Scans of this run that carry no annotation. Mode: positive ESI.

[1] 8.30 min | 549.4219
      Peak  ProductMz        int
         1    102.067          7
         2    133.085         12
         3    227.128          7
         4    511.399          7
         5    540.901         42
         6    541.403         23
         7    541.906         14
         8    543.381          9
         9    543.878          9
        10    549.414        100

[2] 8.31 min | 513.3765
      Peak  ProductMz        int
         1    115.110         36
         2    117.090         17
         3    173.153        100
         4    174.155         13
         5    175.131         25
         6    185.132         13
         7    231.194         37
         8    233.175         22
         9    289.236         12
        10    291.214         19

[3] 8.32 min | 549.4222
      Peak  ProductMz        int
         1    133.088         15
         2    245.139          6
         3    265.166          7
         4    511.403          7
         5    540.902         37
         6    541.403         24
         7    541.901         29
         8    543.378          8
         9    547.407          7
        10    549.414        100

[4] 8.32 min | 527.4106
      Peak  ProductMz        int
         1    133.085          6
         2    518.888         14
         3    519.390         11
         4    519.892          4
         5    521.363         10
         6    521.862          5
         7    524.361        100
         8    524.863         86
         9    525.363         39
        10    525.863         14

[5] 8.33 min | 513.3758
      Peak  ProductMz        int
         1    115.111         25
         2    117.091         28
         3    173.153        100
         4    174.157         21
         5    175.132         22
         6    185.133         13
         7    214.152         19
         8    231.195         56
         9    233.174         24
        10    289.237         17

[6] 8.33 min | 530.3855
      Peak  ProductMz        int
         1    133.085         34
         2    518.888         59
         3    519.390        100
         4    519.895         40
         5    521.363         30
         6    521.859         44
         7    527.403         84
         8    527.901         85
         9    528.406         62
        10    530.381         80

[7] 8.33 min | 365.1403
      Peak  ProductMz        int
         1    111.041         51
         2    165.082         51
         3    243.092        100
         4    295.247         56
         5    347.256         54

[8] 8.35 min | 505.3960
      Peak  ProductMz        int
         1    173.152         42
         2    175.133         18
         3    291.215         19
         4    362.223         19
         5    370.733         29
         6    496.875        100
         7    497.374         96
         8    497.877         24
         9    499.352         26
        10    499.856         26

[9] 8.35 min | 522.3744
      Peak  ProductMz        int
         1    173.152         82
         2    231.195         34
         3    510.893         98
         4    511.391        100
         5    511.894         31
         6    513.370         76
         7    513.870         51
         8    519.403         46
         9    519.908         50
        10    520.404         36

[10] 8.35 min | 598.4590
      Peak  ProductMz        int
         1    157.121         18
         2    261.710          9
         3    309.242          9
         4    589.934         21
         5    590.445         37
         6    592.420         10
         7    595.904         11
         8    596.460         12
         9    596.507         35
        10    598.452        100

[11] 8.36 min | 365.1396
      Peak  ProductMz        int
         1    114.106          3
         2    135.116          3
         3    203.135          2
         4    243.125          3
         5    270.130          2
         6    345.181          3
         7    345.229          2
         8    365.135        100

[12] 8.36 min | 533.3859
      Peak  ProductMz        int
         1    115.115          9
         2    133.085          9
         3    173.154          8
         4    175.132         12
         5    177.116          8
         6    231.187          7
         7    286.210          8
         8    452.006          7
         9    531.837          8
        10    533.379        100

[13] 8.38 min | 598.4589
      Peak  ProductMz        int
         1    157.122         18
         2    293.200          8
         3    589.942         29
         4    590.439         31
         5    590.944         12
         6    592.417         13
         7    592.920          9
         8    596.414          8
         9    596.501         11
        10    598.452        100

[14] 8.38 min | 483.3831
      Peak  ProductMz        int
         1    141.117         10
         2    341.337         15
         3    348.721         10
         4    409.711         11
         5    474.861        100
         6    475.365         47
         7    475.867         33
         8    477.340         44
         9    477.842         24
        10    481.365         36

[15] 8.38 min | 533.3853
      Peak  ProductMz        int
         1     98.101          8
         2    195.170          8
         3    221.140          7
         4    237.221         18
         5    279.194          7
         6    331.186          7
         7    452.505          9
         8    455.284          8
         9    525.283          8
        10    533.381        100

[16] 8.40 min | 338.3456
      Peak  ProductMz        int
         1    107.084         45
         2    125.131         70
         3    139.143         60
         4    151.143         42
         5    169.927         45
         6    170.152         63
         7    177.161         60
         8    197.193         42
         9    303.302        100
        10    321.313         67

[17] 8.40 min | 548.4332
      Peak  ProductMz        int
         1    117.091         18
         2    173.154         12
         3    201.110         13
         4    269.723         11
         5    539.911         53
         6    540.415         53
         7    540.911         17
         8    542.394         15
         9    542.896         17
        10    548.428        100

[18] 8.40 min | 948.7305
      Peak  ProductMz        int
         1    133.083          9
         2    179.063          8
         3    231.149          8
         4    267.057          9
         5    347.275          9
         6    793.445         13
         7    931.698          9
         8    945.597         11
         9    946.706         12
        10    948.717        100

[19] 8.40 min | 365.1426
      Peak  ProductMz        int
         1    115.053         59
         2    183.165         56
         3    187.158         64
         4    225.191         54
         5    235.904         51
         6    240.994         51
         7    243.102        100
         8    243.131         62
         9    244.099         59
        10    303.150         64

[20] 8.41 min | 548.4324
      Peak  ProductMz        int
         1    173.154         20
         2    231.193         14
         3    243.174         13
         4    269.720         12
         5    539.913         80
         6    540.415         55
         7    540.914         15
         8    542.388         20
         9    542.895         12
        10    548.424        100

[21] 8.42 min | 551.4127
      Peak  ProductMz        int
         1    115.110         19
         2    173.153         23
         3    539.913         55
         4    540.410        100
         5    540.912         38
         6    542.388         26
         7    548.422         55
         8    548.927         80
         9    549.430         21
        10    551.405         92

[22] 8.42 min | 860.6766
      Peak  ProductMz        int
         1    132.085          4
         2    133.087          6
         3    173.156          5
         4    269.712          4
         5    385.362          6
         6    603.461          5
         7    843.644         10
         8    844.634          4
         9    858.649          7
        10    860.666        100

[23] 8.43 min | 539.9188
      Peak  ProductMz        int
         1    115.111         42
         2    117.091         80
         3    173.152        100
         4    214.152         37
         5    231.193         45
         6    233.172         51
         7    241.198         51
         8    269.717         44
         9    289.238         52
        10    298.737         55

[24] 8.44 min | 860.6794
      Peak  ProductMz        int
         1    116.079         41
         2    133.086         70
         3    177.111         44
         4    255.235         41
         5    307.740         41
         6    603.468         52
         7    843.635        100
         8    844.649         44
         9    858.280         39
        10    858.648         47

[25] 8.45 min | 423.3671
      Peak  ProductMz        int
         1    107.085         26
         2    119.086         20
         3    121.100         21
         4    135.115         25
         5    145.101         15
         6    205.193         16
         7    219.172         26
         8    327.268         66
         9    339.265         39
        10    423.362        100

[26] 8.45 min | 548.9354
      Peak  ProductMz        int
         1    115.111         13
         2    173.153         28
         3    231.194         12
         4    269.716         16
         5    539.912        100
         6    540.414         71
         7    540.916         26
         8    542.390         34
         9    542.891         16
        10    548.927         85

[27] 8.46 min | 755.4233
      Peak  ProductMz        int
         1    115.115          4
         2    199.174          5
         3    243.173          6
         4    298.749          4
         5    356.783          5
         6    365.135        100
         7    366.138         26
         8    367.142          7
         9    413.262          9
        10    752.069          9

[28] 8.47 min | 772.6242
      Peak  ProductMz        int
         1    117.098          2
         2    175.130          3
         3    177.106          3
         4    279.270          2
         5    328.197          2
         6    386.366          4
         7    755.586         14
         8    756.586          4
         9    766.351          2
        10    772.615        100

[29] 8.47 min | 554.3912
      Peak  ProductMz        int
         1    173.152         16
         2    243.175         14
         3    542.390         16
         4    542.890         26
         5    543.389         20
         6    550.903         70
         7    551.404        100
         8    551.906         70
         9    552.409         18
        10    554.385         33

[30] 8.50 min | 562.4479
      Peak  ProductMz        int
         1    117.090         12
         2    173.152         18
         3    539.910         10
         4    550.879         12
         5    553.930         39
         6    554.430         24
         7    559.391         13
         8    559.884         23
         9    560.393         14
        10    562.442        100

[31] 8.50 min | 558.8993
      Peak  ProductMz        int
         1    115.111         39
         2    173.152         29
         3    251.165         32
         4    347.125         33
         5    550.376         74
         6    550.879         50
         7    551.381        100
         8    552.880         28
         9    553.930         80
        10    555.881         29

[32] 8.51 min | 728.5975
      Peak  ProductMz        int
         1    221.134          3
         2    309.186          4
         3    337.104          6
         4    338.102          2
         5    342.339          3
         6    553.390          3
         7    711.560         17
         8    712.568          7
         9    713.594          3
        10    728.587        100

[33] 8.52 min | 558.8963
      Peak  ProductMz        int
         1    117.092         22
         2    173.152         55
         3    231.191         25
         4    280.190         25
         5    550.377        100
         6    550.878         51
         7    553.928         37
         8    554.428         22
         9    555.370         25
        10    558.890        100

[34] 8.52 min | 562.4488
      Peak  ProductMz        int
         1    115.107          7
         2    539.909          8
         3    551.386          7
         4    553.924         20
         5    554.430          9
         6    558.891         11
         7    559.385         22
         8    559.893          8
         9    560.363          8
        10    562.441        100

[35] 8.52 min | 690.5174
      Peak  ProductMz        int
         1    135.086          8
         2    175.128         11
         3    236.108          9
         4    242.146         10
         5    279.230          9
         6    335.213          9
         7    358.271          9
         8    686.570         12
         9    687.575         25
        10    690.516        100

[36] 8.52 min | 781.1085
      Peak  ProductMz        int
         1    107.083         28
         2    173.150        100
         3    233.180         30
         4    365.135         53
         5    772.068         29
         6    773.334         34
         7    774.573         43
         8    777.574         31
         9    777.924         38
        10    779.417         30

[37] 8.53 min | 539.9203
      Peak  ProductMz        int
         1    115.110         47
         2    117.090         29
         3    173.152         94
         4    214.154         26
         5    231.193         43
         6    243.175         20
         7    269.718         56
         8    289.237         21
         9    298.740         29
        10    539.913        100

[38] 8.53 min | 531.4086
      Peak  ProductMz        int
         1    115.111         42
         2    117.090         86
         3    173.152        100
         4    175.131         69
         5    176.135         17
         6    231.198         30
         7    233.174         78
         8    291.215         69
         9    349.258         33
        10    407.300         18

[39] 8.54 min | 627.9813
      Peak  ProductMz        int
         1    117.093         26
         2    593.490         27
         3    618.959         45
         4    619.453         66
         5    621.443         34
         6    621.944         37
         7    622.427         26
         8    625.151         24
         9    625.460         32
        10    627.973        100

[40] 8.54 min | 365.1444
      Peak  ProductMz        int
         1    134.096         69
         2    151.098         86
         3    158.962        100
         4    170.072         72
         5    217.043         69
         6    229.899         76
         7    349.345         69
         8    361.201         65
         9    363.157         65
        10    363.284         69

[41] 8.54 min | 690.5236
      Peak  ProductMz        int
         1    112.060         81
         2    121.102         72
         3    186.131         75
         4    283.174         72
         5    283.257         72
         6    335.214        100
         7    405.346         81
         8    503.335         78
         9    540.913         78
        10    687.565         87

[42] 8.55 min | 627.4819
      Peak  ProductMz        int
         1    115.073         38
         2    157.121         77
         3    158.126         44
         4    618.962         72
         5    619.459         72
         6    619.957         48
         7    624.527         47
         8    624.942         63
         9    625.128        100
        10    625.449         53

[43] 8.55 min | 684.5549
      Peak  ProductMz        int
         1    233.174         24
         2    351.254         19
         3    355.279         16
         4    369.267         12
         5    415.255         17
         6    535.473         12
         7    603.407         13
         8    667.536         25
         9    682.556         13
        10    684.562        100

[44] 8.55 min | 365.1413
      Peak  ProductMz        int
         1    117.069         79
         2    145.099        100
         3    243.092         92
         4    267.158         83
         5    281.137         79

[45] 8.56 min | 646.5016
      Peak  ProductMz        int
         1    115.113         62
         2    125.101         64
         3    142.093         62
         4    159.089         77
         5    244.166        100
         6    245.150         77
         7    301.222        100
         8    424.278         64
         9    484.461         69
        10    642.542         85

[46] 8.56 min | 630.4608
      Peak  ProductMz        int
         1    215.164         15
         2    618.957         59
         3    619.463         18
         4    619.955         16
         5    621.433         25
         6    627.475        100
         7    627.974         84
         8    628.101         16
         9    628.479         46
        10    630.453         66

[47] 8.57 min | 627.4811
      Peak  ProductMz        int
         1    117.090         16
         2    157.122         15
         3    295.184         11
         4    389.288         12
         5    618.952         20
         6    619.462         24
         7    624.788         11
         8    625.443         15
         9    625.559         11
        10    627.474        100

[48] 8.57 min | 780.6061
      Peak  ProductMz        int
         1    115.111         44
         2    117.090         91
         3    157.124         28
         4    173.152        100
         5    231.194         76
         6    232.181         26
         7    233.175         26
         8    544.382         26
         9    778.254         26
        10    778.594         37

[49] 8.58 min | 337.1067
      Peak  ProductMz        int
         1    122.973          6
         2    231.935          6
         3    268.297          5
         4    287.696          6
         5    300.870          6
         6    335.188          4
         7    337.104        100

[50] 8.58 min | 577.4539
      Peak  ProductMz        int
         1    117.090         16
         2    231.189         17
         3    233.173         19
         4    246.204         11
         5    269.717         15
         6    298.738         12
         7    568.930         33
         8    569.435         46
         9    574.411         12
        10    577.448        100

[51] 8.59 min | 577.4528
      Peak  ProductMz        int
         1    117.088          6
         2    173.152         15
         3    270.216          7
         4    298.744         10
         5    568.932         30
         6    569.434         11
         7    569.937          9
         8    571.414         12
         9    571.918          8
        10    577.446        100

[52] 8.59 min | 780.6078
      Peak  ProductMz        int
         1    115.112        100
         2    173.151         73
         3    174.155         44
         4    175.130         31
         5    231.191         53
         6    233.177         82
         7    337.103         27
         8    365.136         27
         9    772.580         52
        10    778.575         27

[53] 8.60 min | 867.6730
      Peak  ProductMz        int
         1    115.113         79
         2    117.091         70
         3    173.154         91
         4    227.197         67
         5    231.191         53
         6    233.179         60
         7    255.233        100
         8    283.264         44
         9    407.296         46
        10    596.479         41

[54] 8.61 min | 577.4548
      Peak  ProductMz        int
         1    173.153         12
         2    269.719          9
         3    298.740          5
         4    327.759          6
         5    568.933         32
         6    569.435         22
         7    569.937         13
         8    571.409          7
         9    571.914          7
        10    577.446        100

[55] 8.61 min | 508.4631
      Peak  ProductMz        int
         1    133.085         24
         2    158.086          4
         3    195.126          6
         4    239.147         24
         5    240.152          4
         6    253.286          5
         7    341.338         12
         8    491.429        100
         9    492.431         38
        10    493.432         11

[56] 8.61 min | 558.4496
      Peak  ProductMz        int
         1    116.116         44
         2    139.153         47
         3    157.116         47
         4    173.153         60
         5    174.144         51
         6    194.008         45
         7    233.173        100
         8    255.156         45
         9    385.344         44
        10    556.458         64

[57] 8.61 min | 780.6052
      Peak  ProductMz        int
         1    115.111         15
         2    117.090          5
         3    173.153         10
         4    174.152          4
         5    175.135          5
         6    231.193          5
         7    233.176          6
         8    465.369          6
         9    772.075          7
        10    780.594        100

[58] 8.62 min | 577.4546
      Peak  ProductMz        int
         1    115.110          7
         2    117.090          6
         3    173.152          9
         4    269.717          7
         5    298.737          8
         6    568.932         39
         7    569.434         22
         8    569.935         10
         9    571.409         10
        10    577.446        100

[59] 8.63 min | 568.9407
      Peak  ProductMz        int
         1    115.111         29
         2    117.091         34
         3    173.152         59
         4    231.195         45
         5    233.174         19
         6    269.717         48
         7    291.217         17
         8    298.739         28
         9    299.241         21
        10    568.933        100

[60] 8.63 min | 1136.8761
      Peak  ProductMz        int
         1    115.110          7
         2    122.108          4
         3    173.154          8
         4    231.195          7
         5    249.145          3
         6    289.225          5
         7    309.224          4
         8    416.228          4
         9    473.271          4
        10   1136.864        100

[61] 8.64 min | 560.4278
      Peak  ProductMz        int
         1    115.111         30
         2    117.091         31
         3    173.152        100
         4    174.155         16
         5    175.133         35
         6    176.140         15
         7    231.193         21
         8    233.174         28
         9    291.215         27
        10    407.295         22

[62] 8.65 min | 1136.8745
      Peak  ProductMz        int
         1    115.112          3
         2    116.118          1
         3    117.091          1
         4    173.154          2
         5    176.136          2
         6    231.194          3
         7    289.247          2
         8    582.393          1
         9   1120.840          1
        10   1136.858        100

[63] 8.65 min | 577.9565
      Peak  ProductMz        int
         1    115.111         11
         2    117.090         10
         3    173.153         24
         4    231.195         11
         5    568.933         71
         6    569.435         43
         7    569.936         16
         8    571.410         15
         9    571.912         10
        10    577.949        100

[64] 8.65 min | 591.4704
      Peak  ProductMz        int
         1    115.110          5
         2    173.152          6
         3    231.190          6
         4    233.170          5
         5    580.392          9
         6    582.945         18
         7    583.451          8
         8    584.457          5
         9    589.406         11
        10    591.465        100

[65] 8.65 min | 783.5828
      Peak  ProductMz        int
         1    115.111         15
         2    117.092         10
         3    173.154         22
         4    174.157          7
         5    175.132          8
         6    231.193          7
         7    772.084          7
         8    780.592         93
         9    781.096        100
        10    781.594         51

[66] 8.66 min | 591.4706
      Peak  ProductMz        int
         1    115.110         50
         2    173.153         70
         3    231.193         39
         4    579.394         63
         5    580.400         52
         6    582.952         83
         7    583.450         97
         8    588.415        100
         9    588.913         52
        10    589.394         43

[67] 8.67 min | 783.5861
      Peak  ProductMz        int
         1    115.110         14
         2    117.091          4
         3    173.152         18
         4    233.173          7
         5    427.300          3
         6    582.404          3
         7    772.079          4
         8    780.592         70
         9    781.095        100
        10    781.596         37

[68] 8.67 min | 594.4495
      Peak  ProductMz        int
         1    173.154         19
         2    568.930         11
         3    582.947         16
         4    583.452         27
         5    583.960          9
         6    591.393         13
         7    591.462        100
         8    591.895         10
         9    591.965         82
        10    592.465         48

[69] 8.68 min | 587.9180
      Peak  ProductMz        int
         1    115.111         10
         2    173.153         13
         3    568.938          8
         4    579.394         20
         5    579.899         17
         6    580.423         17
         7    582.948         23
         8    584.411          9
         9    586.105          8
        10    587.912        100

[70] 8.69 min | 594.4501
      Peak  ProductMz        int
         1    173.153         20
         2    231.192         10
         3    582.950         22
         4    583.448         14
         5    591.392         13
         6    591.462         94
         7    591.884          9
         8    591.963        100
         9    592.468         67
        10    594.441         94

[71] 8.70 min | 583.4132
      Peak  ProductMz        int
         1    173.152         12
         2    214.154          9
         3    243.175         11
         4    571.410         13
         5    571.912         16
         6    579.924         78
         7    580.427        100
         8    580.928         71
         9    581.428         24
        10    583.406         44

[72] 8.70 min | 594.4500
      Peak  ProductMz        int
         1    173.151         13
         2    582.946         12
         3    583.452         20
         4    590.889         10
         5    591.386         13
         6    591.462         59
         7    591.882          9
         8    591.962        100
         9    592.467         62
        10    594.441         72

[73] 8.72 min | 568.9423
      Peak  ProductMz        int
         1    115.111         31
         2    173.153         94
         3    214.154         16
         4    231.195         32
         5    233.173         23
         6    243.175         19
         7    269.718         41
         8    298.740         28
         9    327.762         15
        10    568.934        100

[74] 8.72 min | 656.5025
      Peak  ProductMz        int
         1    157.120         80
         2    339.290         51
         3    341.291         48
         4    579.924         57
         5    582.405         57
         6    582.900         44
         7    617.423         43
         8    647.972        100
         9    653.551         43
        10    654.457         55

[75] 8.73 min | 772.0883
      Peak  ProductMz        int
         1    173.151         65
         2    174.156         22
         3    227.196         30
         4    231.194         41
         5    269.719         21
         6    289.237         25
         7    327.760         38
         8    330.742         23
         9    405.321         29
        10    772.085        100

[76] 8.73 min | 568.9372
      Peak  ProductMz        int
         1    115.111         37
         2    173.153        100
         3    231.195         35
         4    233.173         24
         5    269.719         34
         6    270.221         24
         7    289.236         18
         8    298.740         22
         9    327.760         20
        10    568.934         99

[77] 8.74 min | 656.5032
      Peak  ProductMz        int
         1    115.076         40
         2    117.090         37
         3    157.121         32
         4    233.182         35
         5    582.402         30
         6    647.981        100
         7    648.481         60
         8    653.957         31
         9    654.461         51
        10    654.964         32

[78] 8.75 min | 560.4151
      Peak  ProductMz        int
         1    115.110         26
         2    117.091         24
         3    141.112         22
         4    173.152        100
         5    175.133         48
         6    231.193         32
         7    233.173         66
         8    291.216         18
         9    465.342         18
        10    466.344         19

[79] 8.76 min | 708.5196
      Peak  ProductMz        int
         1    327.079         57
         2    365.133         69
         3    383.139        100
         4    384.144         23
         5    439.203         63
         6    440.206         31
         7    495.263         47
         8    496.277         26
         9    663.454         92
        10    664.456         59

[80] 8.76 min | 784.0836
      Peak  ProductMz        int
         1    115.110          9
         2    117.090          8
         3    173.152         17
         4    231.195          9
         5    365.133         16
         6    780.594         68
         7    781.093        100
         8    781.594         67
         9    782.094         25
        10    784.073         32

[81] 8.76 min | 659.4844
      Peak  ProductMz        int
         1    157.120         17
         2    290.738         11
         3    335.727          7
         4    439.201          9
         5    495.268         16
         6    648.987         12
         7    656.492        100
         8    656.997         80
         9    657.500         25
        10    659.475         61

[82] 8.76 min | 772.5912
      Peak  ProductMz        int
         1    115.111         22
         2    117.091         45
         3    173.154         45
         4    175.132         30
         5    231.194         46
         6    233.174         34
         7    269.717         25
         8    270.211         18
         9    298.736         20
        10    772.582        100

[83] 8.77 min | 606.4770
      Peak  ProductMz        int
         1    117.092          7
         2    173.151         16
         3    231.193          8
         4    233.173         13
         5    269.719          8
         6    597.955         27
         7    598.454         19
         8    598.954          7
         9    600.433          9
        10    606.469        100

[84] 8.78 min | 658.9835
      Peak  ProductMz        int
         1    157.123         26
         2    215.162         14
         3    429.278         13
         4    495.266         19
         5    647.976         15
         6    648.482         15
         7    648.987         24
         8    650.443         16
         9    656.495         96
        10    656.994        100

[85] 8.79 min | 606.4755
      Peak  ProductMz        int
         1    117.090          7
         2    173.151          7
         3    231.195          5
         4    233.177          5
         5    597.956         15
         6    598.455         14
         7    598.956         11
         8    600.433          5
         9    600.927          5
        10    606.469        100

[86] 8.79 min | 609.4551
      Peak  ProductMz        int
         1    117.091         10
         2    173.152         22
         3    597.956         38
         4    598.454         16
         5    598.961         17
         6    600.430         20
         7    606.467         88
         8    606.967        100
         9    607.469         60
        10    609.446         96

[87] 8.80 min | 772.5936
      Peak  ProductMz        int
         1    117.091         74
         2    173.153         74
         3    231.194        100
         4    233.172         27
         5    269.718         27
         6    289.235         51
         7    298.742         30
         8    327.757         26
         9    356.777         30
        10    414.823         35

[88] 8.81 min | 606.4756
      Peak  ProductMz        int
         1    115.110          5
         2    117.089          5
         3    173.152          8
         4    269.718          4
         5    597.953         28
         6    598.455         19
         7    598.960          5
         8    600.432          6
         9    600.935          5
        10    606.467        100

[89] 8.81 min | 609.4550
      Peak  ProductMz        int
         1    115.112         13
         2    173.153         22
         3    597.950         24
         4    598.455         24
         5    598.953         12
         6    600.431         12
         7    606.468        100
         8    606.970         90
         9    607.470         47
        10    609.447         84

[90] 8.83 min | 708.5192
      Peak  ProductMz        int
         1    327.077         26
         2    365.132         25
         3    383.137         53
         4    439.202         53
         5    495.269         23
         6    496.267         22
         7    663.453        100
         8    664.458         39
         9    665.465         19
        10    708.511         62

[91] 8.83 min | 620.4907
      Peak  ProductMz        int
         1    117.091          8
         2    173.151         10
         3    269.723          8
         4    289.237          8
         5    611.968         11
         6    612.471         12
         7    616.933         10
         8    617.439         17
         9    617.932         16
        10    620.484        100

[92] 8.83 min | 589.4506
      Peak  ProductMz        int
         1    103.074         21
         2    115.111         33
         3    117.091         23
         4    173.152        100
         5    175.131         38
         6    231.195         48
         7    233.175         31
         8    291.215         32
         9    465.337         21
        10    587.752         18

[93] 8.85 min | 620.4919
      Peak  ProductMz        int
         1    115.111          6
         2    173.153          5
         3    611.971          7
         4    612.473          5
         5    616.932          5
         6    617.433         16
         7    617.800          4
         8    617.933          9
         9    618.428          6
        10    620.483        100

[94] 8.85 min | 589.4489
      Peak  ProductMz        int
         1    115.111         20
         2    117.089         40
         3    173.153        100
         4    175.132         21
         5    231.194         50
         6    233.174         68
         7    289.236         19
         8    523.378         16
         9    586.429         15
        10    587.753         18

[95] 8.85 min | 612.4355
      Peak  ProductMz        int
         1    115.111          6
         2    173.152          7
         3    243.175          5
         4    600.430          8
         5    600.933         13
         6    601.437          5
         7    608.945         83
         8    609.446        100
         9    609.948         53
        10    610.450         16

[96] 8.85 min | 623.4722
      Peak  ProductMz        int
         1    117.089         10
         2    173.152         13
         3    611.964         22
         4    617.806          9
         5    619.911          9
         6    620.482         95
         7    620.984        100
         8    621.413          7
         9    621.485         50
        10    623.465         75

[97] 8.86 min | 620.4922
      Peak  ProductMz        int
         1    115.110          5
         2    173.154          7
         3    231.195          4
         4    611.968          7
         5    612.468          4
         6    616.932          6
         7    617.433         10
         8    617.931         13
         9    618.428          6
        10    620.483        100

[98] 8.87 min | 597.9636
      Peak  ProductMz        int
         1    115.111         51
         2    117.090         30
         3    173.152        100
         4    175.132         20
         5    231.194         66
         6    233.174         30
         7    269.718         49
         8    298.738         42
         9    301.215         17
        10    327.760         20

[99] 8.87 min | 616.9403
      Peak  ProductMz        int
         1    115.110          9
         2    173.152         16
         3    233.174         10
         4    280.186          9
         5    608.418         10
         6    611.969         21
         7    612.474         12
         8    613.432         17
         9    613.930          8
        10    616.931        100

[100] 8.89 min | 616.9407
      Peak  ProductMz        int
         1    115.112         10
         2    173.153         12
         3    231.193          7
         4    597.950          7
         5    608.419         10
         6    608.921         10
         7    611.972         19
         8    612.476          7
         9    613.433          8
        10    616.933        100

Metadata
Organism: Homo sapiens
MS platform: maXis
Study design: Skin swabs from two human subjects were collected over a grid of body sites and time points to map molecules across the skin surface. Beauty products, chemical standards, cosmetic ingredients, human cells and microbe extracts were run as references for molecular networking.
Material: skin swab
Project: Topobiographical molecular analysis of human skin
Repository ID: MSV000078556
